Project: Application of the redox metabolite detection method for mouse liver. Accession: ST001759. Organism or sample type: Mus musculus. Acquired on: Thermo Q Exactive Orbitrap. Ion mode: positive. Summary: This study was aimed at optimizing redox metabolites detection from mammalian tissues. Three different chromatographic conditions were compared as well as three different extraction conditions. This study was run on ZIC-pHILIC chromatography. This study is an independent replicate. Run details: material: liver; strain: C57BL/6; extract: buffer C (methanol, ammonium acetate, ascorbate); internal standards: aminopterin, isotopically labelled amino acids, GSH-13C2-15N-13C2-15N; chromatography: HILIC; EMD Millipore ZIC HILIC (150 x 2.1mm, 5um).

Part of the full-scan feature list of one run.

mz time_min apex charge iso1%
160.133 7.88 8.0e6 - -
290.159 7.88 3.8e6 1 15
371.113 7.88 5.6e5 1 16
418.157 7.88 4.9e5 1 19
162.103 7.91 3.6e5 - -
243.108 7.91 3.3e5 - -
162.106 7.93 8.8e5 - -
162.105 7.93 7.6e5 - -
163.110 7.93 3.9e5 - -
74.096 7.96 8.9e6 - -
162.119 7.96 5.9e5 - -
810.132 7.98 9.0e5 1 26
160.133 8.01 1.2e7 1 8
385.128 8.03 1.0e7 1 15
146.118 8.03 2.7e6 1 8
175.108 8.03 8.9e5 1 9
136.062 8.03 3.3e5 - -
198.089 8.03 3.1e5 - -
144.102 8.03 2.9e5 - -
129.066 8.06 1.1e6 1 6
407.110 8.06 7.9e5 1 15
247.129 8.06 4.2e5 1 12
74.096 8.08 8.7e6 - -
247.057 8.13 1.7e6 1 7
104.071 8.13 1.1e6 1 4
269.039 8.13 5.3e5 1 7
259.092 8.16 7.8e5 1 11
131.082 8.16 2.9e5 - -
574.094 8.26 2.1e6 1 17
596.077 8.28 4.4e5 1 20
276.144 8.31 2.7e6 1 13
118.086 8.33 1.3e7 1 6
74.096 8.33 9.8e6 - -
350.101 8.33 1.8e6 1 12
100.076 8.33 8.9e5 1 6
372.083 8.33 7.4e5 1 13
395.159 8.33 5.3e5 1 15
87.044 8.33 3.5e5 - -
130.159 8.36 1.1e6 - -
262.128 8.36 3.8e5 1 12
205.068 8.41 1.1e6 1 7
322.106 8.41 6.6e5 1 12
74.097 8.46 8.7e6 - -
90.055 8.46 5.8e5 1 5
233.063 8.46 5.6e5 1 8
146.165 8.48 3.3e5 - -
204.123 8.51 4.2e6 - -
221.111 8.51 2.4e6 1 13
234.077 8.51 1.8e6 1 7
137.046 8.51 1.6e6 - -
232.154 8.51 1.5e6 - -
248.113 8.51 1.4e6 1 13
144.102 8.51 9.3e5 - -
291.070 8.51 8.7e5 - -
171.113 8.51 5.9e5 - -
159.028 8.51 4.3e5 - -
139.123 8.51 3.9e5 - -
250.051 8.51 3.9e5 - -
116.071 8.51 3.6e5 - -
158.118 8.51 3.2e5 - -
111.092 8.51 2.9e5 - -
214.032 8.53 4.6e5 - -
232.042 8.56 6.9e5 - -
383.116 8.56 4.2e5 1 14
241.029 8.56 3.9e5 - -
219.026 8.56 3.6e5 - -
244.079 8.58 1.4e6 1 9
114.091 8.58 6.5e5 - -
307.026 8.58 6.5e5 - -
156.077 8.61 2.3e7 - -
203.053 8.61 1.3e7 1 7
110.071 8.63 2.4e6 - -
407.075 8.63 4.1e5 - -
219.047 8.66 1.6e6 1 7
390.105 8.66 6.4e5 - -
349.117 8.68 4.4e5 1 16
415.076 8.68 3.0e5 1 17
441.163 8.71 1.0e7 1 20
120.065 8.71 3.3e6 1 5
391.101 8.71 2.6e6 1 16
74.096 8.73 7.4e6 - -
156.071 8.73 6.1e5 - -
213.098 8.73 4.8e5 - -
102.055 8.73 4.1e5 - -
666.132 8.76 2.6e6 1 23
178.059 8.76 1.1e6 1 7
312.116 8.76 8.7e5 1 13
386.146 8.76 6.5e5 1 16
688.113 8.76 5.9e5 1 27
156.077 8.83 1.0e8 1 7
110.071 8.83 6.3e6 1 9
132.066 8.83 2.7e6 - -
165.088 8.83 2.5e6 - -
306.154 8.83 1.9e6 1 17
157.074 8.83 1.1e6 1 10
367.065 8.83 3.9e5 1 14
276.191 8.83 3.2e5 - -
290.134 8.86 6.6e6 1 12
252.077 8.86 9.7e5 1 7
280.092 8.86 6.8e5 1 13
102.128 8.86 4.7e5 - -
118.079 8.86 4.4e5 - -
190.107 8.86 3.3e5 - -
74.096 8.88 1.0e7 - -
387.070 8.88 1.3e6 1 15
344.146 8.88 9.6e5 1 13
180.087 8.88 5.3e5 - -
210.089 8.88 5.2e5 - -
386.073 8.88 4.2e5 - -
198.097 8.88 3.6e5 - -
768.121 8.90 1.5e6 1 26
247.128 8.90 3.3e5 - -
90.055 8.93 2.1e7 - -
132.066 8.93 3.9e6 1 5
130.050 8.93 1.1e6 - -
199.021 8.93 1.0e6 - -
162.076 8.93 4.9e5 - -
382.114 8.93 4.0e5 - -
350.180 8.93 3.8e5 - -
446.159 8.93 2.9e5 - -
136.061 8.95 1.2e6 - -
398.033 8.95 6.9e5 - -
125.000 8.95 4.3e5 - -
248.095 8.95 4.1e5 - -
132.077 8.98 6.8e7 1 4
104.107 8.98 8.1e5 - -
523.048 8.98 7.4e5 - -
370.052 8.98 3.4e5 - -
559.157 8.98 3.1e5 - -
258.110 9.00 1.7e8 1 9
230.095 9.00 3.1e7 1 10
186.106 9.00 2.3e6 1 7
426.047 9.00 9.3e5 1 13
148.004 9.00 9.2e5 - -
184.073 9.00 6.5e5 - -
91.058 9.00 6.4e5 - -
133.074 9.00 6.2e5 - -
259.108 9.00 5.9e5 - -
114.066 9.00 4.9e5 - -
126.016 9.00 3.4e5 - -
97.029 9.00 3.4e5 - -
348.070 9.03 9.9e7 1 10
136.061 9.03 2.2e6 1 7
233.113 9.03 7.1e5 1 17
215.069 9.03 6.7e5 - -
132.082 9.03 4.0e5 - -
598.099 9.03 3.4e5 - -
695.131 9.03 2.9e5 1 50
773.076 9.05 1.0e6 1 26
723.113 9.05 4.7e5 1 24
126.022 9.08 7.3e7 1 0
129.066 9.08 1.6e6 1 6
167.048 9.08 5.5e5 - -
127.025 9.10 1.7e6 - -
170.058 9.10 1.1e6 - -
108.011 9.10 7.4e5 - -
147.081 9.10 3.8e5 - -
118.086 9.13 4.9e6 1 5
162.112 9.13 1.5e6 - -
204.123 9.13 1.1e6 - -
177.039 9.13 8.9e5 - -
147.070 9.13 8.1e5 - -
376.051 9.13 7.5e5 1 10
143.048 9.13 4.9e5 - -
137.046 9.13 4.2e5 - -
116.071 9.13 3.3e5 - -
147.069 9.13 3.1e5 - -
232.154 9.13 3.0e5 - -
126.022 9.15 7.7e7 1 0
251.036 9.15 4.6e6 1 5
84.044 9.15 4.4e6 - -
501.066 9.15 1.5e6 1 14
626.080 9.15 1.1e6 1 19
130.055 9.15 6.9e5 - -
130.045 9.15 6.9e5 - -
127.021 9.15 6.0e5 - -
751.094 9.15 5.6e5 1 30
132.054 9.15 5.4e5 - -
110.027 9.15 4.6e5 - -
148.073 9.17 9.5e5 - -
130.043 9.17 4.3e5 - -
775.072 9.17 3.4e5 - -
127.019 9.17 3.1e5 - -
147.076 9.20 1.2e8 1 6
156.077 9.20 3.1e6 - -
131.047 9.20 3.8e5 - -
130.050 9.22 1.0e8 1 5
101.071 9.22 1.5e6 - -
171.076 9.22 1.0e6 - -
114.091 9.22 9.1e5 - -
345.078 9.22 2.9e5 - -
522.120 9.25 2.9e5 - -
147.072 9.27 9.0e5 - -
664.116 9.30 1.2e7 1 26
73.790 9.30 3.7e5 - -
131.053 9.32 4.4e6 - -
332.561 9.32 1.7e6 2 28
251.069 9.32 9.2e5 1 10
542.068 9.32 4.5e5 1 22
74.096 9.35 1.1e7 - -
146.092 9.35 7.8e6 1 6
123.055 9.35 2.1e6 1 7
118.086 9.35 1.3e6 - -
190.071 9.35 1.3e6 1 7
189.123 9.35 1.2e6 1 8
169.058 9.35 1.1e6 1 6
90.055 9.35 9.0e5 - -
133.061 9.35 6.3e5 - -
162.112 9.35 6.1e5 - -
147.083 9.35 4.6e5 - -
144.982 9.35 4.4e5 - -
130.055 9.35 4.4e5 - -
204.123 9.35 3.8e5 - -
686.097 9.35 3.4e5 1 23
261.144 9.37 9.9e6 1 11
90.055 9.47 1.2e6 - -
76.022 9.50 5.4e5 - -
104.071 9.52 7.9e5 - -
308.091 9.55 1.6e8 1 11
615.174 9.55 3.2e6 1 27
179.048 9.55 2.0e6 1 6
194.058 9.55 1.2e6 1 5
233.059 9.55 7.9e5 1 12
162.022 9.55 3.5e5 - -
653.121 9.55 3.3e5 1 26
330.072 9.57 1.2e7 1 11
74.096 9.57 6.7e6 - -
637.157 9.57 1.5e6 1 28
346.046 9.59 1.5e6 1 13
104.071 9.59 1.0e6 - -
659.139 9.59 4.8e5 1 31
102.128 9.62 3.3e5 - -
352.054 9.67 4.6e5 1 13
148.060 9.69 1.2e7 1 6
212.095 9.69 2.4e6 - -
152.049 9.69 9.8e5 - -
135.102 9.69 6.4e5 - -
76.039 9.69 5.5e5 - -
106.050 9.69 4.7e5 - -
102.055 9.69 3.3e5 - -
146.165 9.69 3.0e5 - -
222.079 9.72 1.1e6 1 9
118.061 9.72 6.8e5 - -
513.139 9.72 3.3e5 - -
238.045 9.74 4.3e5 - -
425.044 9.74 3.0e5 - -
399.144 9.80 5.1e6 1 16
206.055 9.80 1.6e6 1 6
216.063 9.80 1.4e6 1 7
582.061 9.80 3.8e5 1 24
74.096 9.82 7.8e6 - -
367.139 9.82 3.9e6 1 9
262.050 9.82 3.8e6 1 3
560.079 9.82 3.0e6 1 16
98.984 9.82 7.6e5 - -
184.073 9.84 1.2e8 1 5
125.000 9.84 4.3e5 - -
185.071 9.84 3.9e5 - -
74.097 9.87 6.7e6 - -
378.068 9.89 1.1e6 1 11
184.065 9.89 9.4e5 - -
184.067 9.89 9.1e5 - -
134.045 9.89 6.4e5 - -
184.081 9.89 6.4e5 - -
176.103 9.92 1.1e6 1 8
159.076 9.92 1.0e6 1 7
140.011 9.92 3.9e5 - -
388.998 9.92 3.7e5 - -
173.021 9.94 9.4e6 1 3
98.984 9.94 2.0e6 - -
333.140 9.94 2.0e6 1 14
345.034 9.94 1.1e6 - -
306.129 9.94 5.3e5 1 11
367.016 9.94 5.0e5 - -
195.003 9.97 2.6e6 1 4
164.074 9.99 5.4e5 1 7
218.079 9.99 4.0e5 - -
250.998 9.99 3.7e5 - -
218.150 9.99 3.2e5 - -
253.008 9.99 2.9e5 - -
428.036 10.03 3.3e6 1 11
497.057 10.03 3.8e5 1 15
519.039 10.03 3.2e5 - -
450.018 10.03 3.0e5 1 12
544.457 10.07 3.4e5 - -
325.043 10.10 3.1e6 1 11
608.089 10.10 2.0e6 1 18
342.139 10.10 3.9e5 - -
138.055 10.10 3.2e5 - -
212.043 10.10 2.9e5 - -
245.113 10.10 2.8e5 - -
205.082 10.14 3.0e6 1 8
204.087 10.14 1.0e6 1 9
347.025 10.14 5.9e5 1 14
276.119 10.14 3.2e5 - -
489.114 10.18 2.7e6 1 16
176.067 10.18 1.9e6 1 6
166.071 10.18 1.2e6 1 6
630.070 10.18 5.8e5 1 21
353.112 10.21 3.2e5 - -
357.122 10.25 3.7e5 1 15
175.083 10.32 1.1e6 1 5
74.096 10.36 5.1e6 - -
349.054 10.40 3.7e6 1 10
137.046 10.40 1.5e6 1 6
371.036 10.40 1.2e6 1 11
342.139 10.43 8.5e5 1 11
146.165 10.43 3.5e5 - -
393.018 10.43 3.2e5 1 10
74.096 10.54 4.4e6 - -
309.129 10.54 3.8e5 - -
142.026 10.58 5.7e5 - -
324.059 10.62 3.2e5 1 14
283.019 10.65 9.1e5 1 8
379.084 10.65 5.6e5 1 15
374.129 10.65 4.3e5 1 16
142.948 10.65 4.0e5 - -
335.073 10.69 3.4e5 1 10
243.026 10.80 5.3e5 1 6
223.075 10.80 4.6e5 1 6
261.037 10.80 2.9e5 - -
74.096 10.83 4.8e6 - -
219.005 10.83 1.1e6 1 7
313.029 10.83 9.0e5 1 9
237.016 10.83 6.4e5 1 8
273.037 10.83 5.0e5 1 7
342.139 10.87 5.3e6 - -
309.129 10.87 3.9e6 - -
305.134 10.87 1.9e6 - -
118.086 10.87 1.5e6 - -
162.112 10.87 1.4e6 - -
258.110 10.87 1.2e6 - -
252.108 10.87 1.1e6 - -
234.097 10.87 1.0e6 - -
147.076 10.87 9.1e5 - -
162.076 10.87 9.1e5 - -
132.077 10.87 4.8e5 - -
204.123 10.87 3.6e5 - -
447.067 10.87 3.5e5 1 16
208.118 10.87 3.0e5 - -
252.992 10.94 3.3e5 - -
508.003 10.98 4.9e5 1 11
584.089 10.98 4.0e5 1 19
405.009 11.02 1.1e6 1 11
422.036 11.02 6.1e5 1 10
589.044 11.02 4.1e5 1 18
104.107 11.13 6.1e6 - -
364.065 11.16 3.0e6 1 10
386.047 11.16 7.5e5 1 11
152.057 11.16 3.1e5 - -
744.082 11.24 7.0e5 1 24
283.018 11.27 1.4e6 1 8
225.016 11.27 7.2e5 1 6
127.039 11.27 6.7e5 1 6
261.037 11.27 4.6e5 1 7
243.026 11.27 4.2e5 1 7
207.005 11.27 3.2e5 - -
278.063 11.27 3.1e5 - -
74.096 11.31 3.9e6 - -
427.095 11.31 9.5e5 1 17
123.055 11.31 8.1e5 - -
105.110 11.31 5.7e5 1 5
305.000 11.31 3.0e5 - -
342.139 11.45 7.8e5 - -
309.129 11.45 3.1e5 - -
128.953 11.60 3.2e5 - -
74.097 11.71 3.1e6 - -
265.111 11.75 5.0e5 1 12
74.096 11.78 3.9e6 - -
613.158 11.82 1.7e7 1 24
635.140 11.82 2.9e6 1 23
135.102 11.82 4.8e5 - -
651.107 11.82 3.3e5 1 29
74.096 11.86 4.2e6 - -
307.083 11.86 1.8e6 2 26
308.091 11.86 7.0e5 1 10
184.073 11.86 6.7e5 1 8
342.139 11.97 3.8e5 - -
203.150 12.00 9.8e5 1 10
74.097 12.11 4.4e6 - -
130.159 12.11 4.6e5 - -
128.954 12.18 5.0e5 - -
74.096 12.26 3.7e6 - -
128.954 12.51 6.7e5 - -
298.187 12.55 1.0e6 1 12
130.159 12.55 4.1e5 - -
133.097 12.70 6.4e5 - -
74.096 12.81 4.0e6 - -
189.160 12.81 2.0e6 1 10
146.165 12.81 4.3e5 - -
116.071 12.91 1.6e6 1 6
133.097 12.91 1.4e6 - -
115.087 12.91 5.3e5 1 7
161.128 13.39 6.7e5 - -
74.096 13.46 3.4e6 - -
128.954 13.75 7.6e5 - -
74.096 13.97 2.2e6 - -
130.086 14.11 3.1e6 1 7
191.077 14.11 4.6e5 1 8
147.113 14.14 5.8e6 1 7
